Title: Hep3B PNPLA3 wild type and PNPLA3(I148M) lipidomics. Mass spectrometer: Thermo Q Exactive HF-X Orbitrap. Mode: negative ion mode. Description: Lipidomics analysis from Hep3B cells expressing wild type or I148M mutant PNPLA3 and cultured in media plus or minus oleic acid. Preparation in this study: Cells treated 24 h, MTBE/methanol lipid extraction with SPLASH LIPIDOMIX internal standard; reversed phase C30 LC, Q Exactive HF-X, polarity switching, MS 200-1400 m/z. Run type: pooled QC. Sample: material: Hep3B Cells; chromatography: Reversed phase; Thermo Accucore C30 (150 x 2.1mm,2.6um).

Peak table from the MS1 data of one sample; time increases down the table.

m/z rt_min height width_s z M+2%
317.9512 20.85 7.9e4 15 - -
541.4830 20.85 7.7e4 19 1 -
308.9160 20.85 6.6e4 14 - -
407.1685 20.85 6.5e4 16 - -
297.0589 20.85 5.7e4 19 - -
471.4040 20.85 5.1e4 23 - -
230.9859 20.85 4.1e4 8 - -
430.9285 20.87 7.7e4 9 - -
386.9395 20.87 6.6e4 18 - -
464.9546 20.87 5.0e4 18 - -
328.9803 20.87 3.9e4 14 - -
522.9144 20.88 8.2e4 17 - -
248.9358 20.88 8.1e4 9 - -
723.6860 20.88 4.5e4 21 - -
392.9560 20.88 3.9e4 15 - -
248.7132 20.90 4.4e4 26 - -
435.8938 20.91 5.5e4 16 - -
265.9506 20.91 4.7e4 20 - -
249.0324 20.93 2.4e5 22 - -
446.9056 20.93 1.8e5 18 - -
468.8966 20.93 1.1e5 17 - -
273.9804 20.93 5.1e4 15 - -
206.9420 20.93 4.7e4 20 - -
240.9283 20.93 4.1e4 21 - -
306.9189 20.94 1.9e5 18 - -
238.9315 20.94 1.5e5 21 - -
500.4385 20.94 1.0e5 21 - -
248.9319 20.94 9.7e4 14 - -
667.6235 20.94 8.4e4 19 - -
248.9928 20.94 7.3e4 21 - -
373.0495 20.94 5.2e4 13 - -
376.9034 20.94 4.6e4 16 - -
453.9259 20.94 4.4e4 18 - -
402.9844 20.96 1.6e5 20 - -
400.9091 20.96 1.5e5 19 - -
227.9815 20.96 6.5e4 15 - -
296.8925 20.96 6.2e4 17 - -
457.3882 20.96 6.1e4 21 - -
664.6697 20.96 5.8e4 13 - -
396.9676 20.96 5.6e4 13 - -
401.9252 20.96 5.5e4 17 - -
385.9386 20.97 2.5e5 19 - -
583.5302 20.97 2.3e5 21 - -
248.8849 20.97 2.0e5 9 - -
470.9719 20.97 1.3e5 19 - -
514.8927 20.97 1.3e5 18 - -
248.9273 20.97 6.0e4 16 - -
473.2823 20.97 5.3e4 23 1 -
514.4541 20.97 4.5e4 21 - -
436.9490 20.99 9.7e4 18 - -
612.5636 20.99 7.1e4 21 - -
352.9877 20.99 4.9e4 16 - -
368.8892 20.99 4.5e4 18 - -
374.9065 21.00 1.3e5 18 - -
444.8907 21.00 4.6e4 14 - -
504.9363 21.02 3.3e5 17 - -
555.4984 21.02 2.9e5 21 1 -
274.9765 21.02 2.0e5 17 - -
249.0363 21.02 1.2e5 6 - -
538.9594 21.02 1.1e5 17 - -
367.9605 21.02 6.0e4 19 - -
526.8542 21.02 3.9e4 13 - -
656.8850 21.03 1.8e5 11 - -
588.8972 21.03 1.6e5 16 - -
639.5932 21.03 1.2e5 19 - -
442.8940 21.03 1.1e5 17 - -
485.4195 21.03 9.3e4 21 - -
513.4512 21.03 9.0e4 21 - -
646.8566 21.03 5.0e4 5 - -
566.9032 21.03 4.2e4 6 - -
797.6023 21.05 1.6e5 5 1 -
958.8807 21.05 1.1e5 5 1 -
762.6019 21.05 8.3e4 10 - -
604.8713 21.05 7.1e4 7 - -
715.6130 21.05 6.5e4 10 1 -
569.5141 21.05 5.9e4 20 - -
469.9128 21.05 5.6e4 12 - -
674.9337 21.05 5.4e4 10 - -
668.6265 21.05 5.4e4 7 - -
546.9262 21.05 4.7e4 11 - -
640.9112 21.05 4.2e4 9 - -
724.8728 21.05 4.0e4 6 - -
813.5977 21.06 2.7e5 6 1 13
735.5814 21.06 1.5e5 17 1 39
793.6291 21.06 8.4e4 5 - -
510.8813 21.06 7.5e4 15 - -
713.6199 21.06 7.4e4 21 - -
859.5881 21.06 6.0e4 5 1 -
578.8686 21.06 5.9e4 7 - -
410.9514 21.06 5.6e4 9 - -
719.5863 21.06 5.1e4 15 - -
672.8588 21.06 4.4e4 14 - -
536.8838 21.08 1.8e5 18 - -
611.5618 21.08 1.6e5 21 - -
333.9379 21.08 7.8e4 18 - -
606.9474 21.08 6.9e4 16 - -
582.8804 21.08 6.7e4 15 - -
248.8919 21.09 1.3e5 11 - -
371.9008 21.09 5.5e4 20 - -
318.9518 21.09 5.0e4 9 - -
248.9696 21.11 1.6e5 35 - -
248.9357 21.11 8.9e4 4 - -
932.8635 21.12 6.9e4 4 1 -
947.7836 21.12 6.3e4 4 1 49
404.9289 21.14 8.7e4 15 - -
336.9414 21.14 8.6e4 13 - -
239.0922 21.17 8.0e4 116 - -
960.8947 21.17 7.4e4 5 1 -
429.1504 21.18 5.5e4 15 - -
983.8287 21.18 4.4e4 9 - -
225.0071 21.20 8.2e4 9 - -
921.7682 21.20 5.2e4 6 1 46
249.0353 21.24 1.5e5 16 - -
267.0098 21.26 1.7e5 18 - -
248.8842 21.26 1.3e5 5 - -
879.7662 21.26 1.0e5 4 1 -
265.9376 21.26 4.3e4 16 - -
249.0318 21.27 2.1e5 12 - -
334.9971 21.27 2.0e5 11 1 -
248.9752 21.27 1.6e5 6 - -
373.0495 21.27 5.1e4 8 - -
387.1021 21.27 4.0e4 13 - -
435.8939 21.29 7.0e4 8 - -
308.9160 21.29 6.8e4 11 - -
514.8928 21.30 1.0e5 11 - -
322.8930 21.30 4.2e4 7 - -
472.9167 21.30 3.9e4 10 - -
248.8923 21.32 9.0e4 7 - -
464.9548 21.32 5.1e4 7 - -
556.8805 21.32 4.9e4 9 - -
588.8976 21.33 1.8e5 16 - -
442.8940 21.33 1.4e5 28 - -
510.8811 21.33 1.0e5 14 - -
604.8714 21.33 6.7e4 16 - -
248.9319 21.33 5.5e4 30 - -
624.8679 21.33 4.3e4 10 - -
650.8677 21.33 4.2e4 25 - -
606.9470 21.35 7.5e4 15 - -
672.8594 21.35 4.8e4 12 - -
714.8439 21.35 3.9e4 11 - -
294.9501 21.36 2.8e5 27 1 -
763.6047 21.36 5.0e4 13 - -
740.8478 21.36 4.4e4 10 - -
566.9022 21.36 3.9e4 15 - -
656.8850 21.38 2.0e5 13 1 -
715.6130 21.38 6.0e4 15 - -
352.9878 21.39 3.9e4 11 - -
639.5935 21.41 1.0e5 26 - -
736.5851 21.41 9.8e4 14 - -
522.9142 21.41 6.7e4 10 - -
724.8729 21.41 5.7e4 13 - -
572.9242 21.41 5.5e4 14 - -
646.8566 21.41 5.0e4 12 - -
859.5871 21.43 9.2e4 12 1 -
612.5644 21.43 6.9e4 24 - -
719.5865 21.43 6.3e4 28 - -
777.6342 21.43 4.2e4 8 - -
843.5928 21.43 4.1e4 9 - -
813.5978 21.45 3.1e5 11 1 17
797.6027 21.45 1.9e5 10 1 16
735.5817 21.45 1.9e5 16 - -
762.6012 21.45 1.1e5 12 - -
793.6292 21.45 8.3e4 12 1 26
667.6243 21.45 6.9e4 23 - -
737.5803 21.47 8.2e4 13 - -
578.8687 21.47 8.0e4 16 - -
792.8604 21.48 4.0e4 14 - -
674.9340 21.50 6.1e4 14 - -
250.1083 21.52 9.6e4 7 - -
960.8955 21.52 6.2e4 5 1 -
300.9020 21.54 4.2e4 14 - -
985.8442 21.56 1.1e5 5 1 -
214.3937 21.56 6.9e4 21 - -
747.7598 21.56 3.9e4 22 - -
248.9843 21.57 8.5e4 9 - -
359.0706 21.57 8.1e4 14 - -
959.8285 21.57 7.1e4 4 1 -
387.1024 21.57 4.0e4 11 - -
239.1288 21.57 4.0e4 10 - -
328.9804 21.57 4.0e4 6 - -
249.0353 21.59 1.6e5 13 - -
296.8928 21.59 8.2e4 16 - -
430.0690 21.59 8.1e4 31 - -
248.9932 21.59 6.5e4 14 - -
453.9260 21.59 5.2e4 39 - -
248.7131 21.59 5.0e4 8 - -
723.6858 21.59 4.4e4 24 - -
506.9816 21.59 4.0e4 33 - -
541.4834 21.60 8.6e4 23 - -
248.9361 21.60 7.2e4 11 - -
376.9035 21.60 6.6e4 11 - -
367.9605 21.60 6.0e4 10 - -
536.8838 21.61 2.0e5 27 - -
400.9091 21.61 1.5e5 19 - -
248.9887 21.61 6.3e4 8 - -
640.5950 21.61 5.7e4 24 - -
324.9683 21.61 4.5e4 15 - -
738.5830 21.61 4.1e4 24 - -
521.9130 21.63 2.7e5 9 - -
249.0293 21.63 1.7e5 4 - -
273.9805 21.63 6.1e4 9 - -
469.9133 21.63 5.9e4 7 - -
352.9879 21.63 5.7e4 10 - -
401.9253 21.63 5.4e4 28 - -
392.9559 21.63 5.3e4 14 - -
597.5466 21.63 4.4e4 26 - -
640.9109 21.63 4.4e4 8 - -
460.9434 21.63 4.2e4 26 - -
470.9719 21.64 1.3e5 20 - -
436.9492 21.64 1.3e5 43 - -
582.8804 21.64 8.3e4 12 - -
248.8929 21.64 7.7e4 5 - -
333.9379 21.64 7.7e4 29 - -
546.9261 21.64 4.7e4 11 - -
364.8789 21.64 3.9e4 9 - -
656.8851 21.66 2.3e5 8 - -
528.4698 21.66 1.5e5 30 - -
762.6014 21.66 7.9e4 8 1 -
430.9281 21.66 4.9e4 30 - -
462.3226 21.66 4.6e4 29 - -
646.8560 21.66 4.2e4 5 - -
499.4355 21.67 2.8e5 29 - -
274.9766 21.67 2.3e5 9 - -
374.9065 21.67 1.4e5 16 - -
797.6023 21.67 9.3e4 9 - -
695.6547 21.67 6.9e4 22 - -
410.9514 21.67 6.3e4 8 - -
859.5881 21.67 6.1e4 6 1 -
674.9342 21.67 5.5e4 5 - -
672.8594 21.69 6.3e4 6 - -
578.8688 21.69 6.2e4 8 - -
280.8983 21.69 5.3e4 28 - -
206.9420 21.69 4.3e4 31 - -
724.8721 21.69 4.2e4 7 - -
907.7976 21.72 9.7e4 3 - -
317.9511 21.72 8.0e4 29 - -
362.9411 21.73 7.5e4 26 - -
404.9291 21.75 6.1e4 12 - -
226.9659 21.76 1.1e5 14 - -
973.8445 21.79 4.8e4 4 1 -
539.5053 21.81 5.9e4 12 - -
559.4397 21.82 9.1e4 9 1 -
719.7285 21.82 8.3e4 10 - -
761.7751 21.82 6.6e4 22 1 -
553.5019 21.82 5.2e4 4 1 -
608.6071 21.82 4.1e4 29 - -
537.5250 21.84 2.0e5 12 - -
325.1841 21.84 1.6e5 210 - -
374.9065 21.84 1.4e5 19 - -
446.9057 21.84 1.4e5 15 - -
593.5880 21.84 1.3e5 16 1 -
579.5720 21.84 1.2e5 9 1 -
691.6970 21.84 1.2e5 20 1 14
468.8964 21.84 1.1e5 36 - -
339.1998 21.84 1.1e5 81 1 -
663.6664 21.84 1.0e5 8 - -
514.8929 21.84 1.0e5 16 - -
566.5597 21.84 5.9e4 13 1 -
587.4713 21.84 5.1e4 24 - -
265.9506 21.84 4.6e4 18 - -
412.3877 21.84 4.4e4 21 - -
748.7632 21.84 4.1e4 8 - -
803.8223 21.84 4.0e4 8 1 -
523.5095 21.85 2.0e5 11 1 -
306.9190 21.85 2.0e5 18 - -
484.9998 21.85 1.7e5 10 1 38
551.5408 21.85 1.6e5 16 - -
705.7131 21.85 1.3e5 9 1 -
241.9960 21.85 1.3e5 7 - -
677.6818 21.85 1.3e5 38 1 -
483.4417 21.85 1.0e5 13 - -
511.4731 21.85 6.6e4 11 - -
804.5760 21.85 5.7e4 14 1 -
615.5024 21.85 4.8e4 11 1 -
673.4817 21.85 4.8e4 8 - -
767.7502 21.85 4.5e4 11 1 -
464.9550 21.85 4.4e4 15 - -
817.8385 21.85 4.3e4 9 1 -
776.5453 21.85 4.0e4 7 - -
469.4262 21.85 3.9e4 10 - -
402.9845 21.87 2.0e5 35 - -
733.7445 21.87 9.7e4 9 1 -
607.6038 21.87 9.1e4 11 - -
498.1532 21.87 7.6e4 9 1 -
720.7325 21.87 6.0e4 7 - -
555.4797 21.87 4.6e4 12 - -
1097.9189 21.87 4.0e4 10 1 -
311.1686 21.88 2.0e5 254 - -
531.4085 21.88 6.4e4 18 - -
242.9943 21.88 5.5e4 8 - -
636.6384 21.88 4.7e4 17 - -
1013.8757 21.90 1.5e5 4 1 -
435.8939 21.91 7.1e4 17 - -
216.9806 21.91 6.3e4 28 - -
308.9160 21.91 6.3e4 18 - -
240.9284 21.91 5.0e4 18 - -
368.8893 21.91 4.2e4 16 - -
300.9020 21.91 4.0e4 10 - -
333.9379 21.93 8.0e4 14 - -
248.9277 21.93 4.5e4 21 - -
401.9253 21.94 7.8e4 10 - -
430.0690 21.94 6.7e4 39 - -
444.8909 21.94 4.5e4 19 - -
324.9683 21.94 4.0e4 20 - -
512.8786 21.94 3.9e4 10 - -
504.9364 21.96 3.2e5 17 - -
286.0268 21.96 1.5e5 39 - -
214.3965 21.96 8.3e4 16 - -
407.1687 21.96 5.3e4 17 - -
273.9804 21.96 5.2e4 38 - -
359.0708 21.96 4.8e4 20 - -
357.0113 21.96 4.4e4 13 - -
297.0591 21.96 4.0e4 134 - -
536.8839 21.97 1.9e5 36 - -
204.9699 21.97 1.1e5 17 - -
367.9605 21.97 5.8e4 22 - -
376.9035 21.97 4.8e4 18 - -
248.9480 21.99 1.4e5 19 - -
248.8921 21.99 9.0e4 19 - -
280.8983 21.99 5.7e4 14 - -
248.9359 22.00 5.5e4 14 - -
352.9879 22.00 4.7e4 12 - -
410.9513 22.03 7.6e4 36 - -
250.1084 22.03 6.5e4 9 - -
247.8197 22.03 6.1e4 12 - -
505.9398 22.03 4.2e4 24 - -
231.9853 22.03 4.0e4 33 - -
274.9767 22.04 2.2e5 69 - -
481.3323 22.04 9.8e4 87 - -
625.5779 22.04 3.9e4 23 - -
1017.8369 22.06 3.9e4 23 - -
295.2277 22.06 3.9e4 37 - -
364.8792 22.07 4.7e4 46 - -
546.9265 22.09 4.3e4 21 - -
777.6339 22.15 5.4e4 13 - -
473.2825 22.15 5.2e4 75 - -
1096.8566 22.15 4.0e4 16 - -
640.5953 22.16 5.2e4 23 - -
688.9573 22.16 3.9e4 86 - -
244.9005 22.18 1.9e5 192 - -
859.5875 22.18 1.8e5 12 1 28
793.6291 22.19 1.6e5 14 1 21
843.5928 22.19 7.4e4 11 1 -
229.9055 22.19 5.8e4 41 - -
811.5819 22.19 4.2e4 12 - -
1095.8527 22.21 5.5e4 10 - -
214.3951 22.25 6.9e4 20 - -
747.7595 22.25 6.0e4 7 1 -
775.7908 22.25 5.7e4 7 - -
348.9539 22.25 5.4e4 25 - -
398.3720 22.25 5.4e4 16 - -
624.8679 22.25 4.1e4 10 - -
512.8786 22.25 4.0e4 27 - -
306.9190 22.27 1.5e5 16 - -
789.8069 22.27 5.8e4 8 1 -
376.9035 22.27 5.3e4 16 - -
248.9406 22.27 5.2e4 26 - -
528.9307 22.27 5.0e4 7 - -
444.8911 22.27 4.9e4 15 - -
265.9507 22.27 3.9e4 8 - -
538.9595 22.28 1.3e5 23 - -
248.8848 22.28 9.5e4 8 - -
606.9471 22.28 8.9e4 23 - -
308.9160 22.28 7.0e4 13 - -
469.9130 22.28 5.0e4 16 - -
646.8565 22.30 5.5e4 25 - -
248.9358 22.30 4.9e4 16 - -
810.9094 22.30 4.5e4 49 - -
640.9114 22.30 4.4e4 39 - -
460.9433 22.31 4.6e4 19 - -
248.9887 22.31 4.5e4 21 - -
226.9645 22.31 4.4e4 26 - -
280.8983 22.39 5.3e4 17 - -
442.8939 22.40 1.2e5 18 - -
510.8810 22.40 1.0e5 21 - -
392.9562 22.40 4.5e4 22 - -
596.9183 22.40 4.1e4 18 - -
248.8887 22.42 1.3e5 11 - -
578.8689 22.42 1.0e5 21 - -
296.8928 22.42 9.3e4 16 - -
317.9512 22.42 5.8e4 15 - -
537.9010 22.42 4.3e4 12 - -
674.9344 22.43 8.4e4 48 - -
295.9513 22.43 5.0e4 24 - -
692.8559 22.43 4.1e4 15 - -
812.5852 22.61 4.0e4 14 - -
213.9105 22.69 6.2e4 88 - -
249.0358 22.73 6.0e4 20 - -
312.1720 22.77 3.8e4 31 - -
714.8440 22.78 4.1e4 184 - -
248.9724 22.80 3.4e5 34 - -
248.8884 22.80 8.2e4 17 - -
640.5954 22.81 6.4e4 105 - -
471.4040 22.86 6.5e4 114 - -
214.3910 22.95 5.6e4 11 - -
728.6030 23.07 6.8e4 68 - -
297.1528 23.09 6.9e4 240 - -
812.5854 23.09 4.3e4 30 - -
214.3944 23.14 5.7e4 10 - -
845.5971 23.14 4.7e4 21 - -
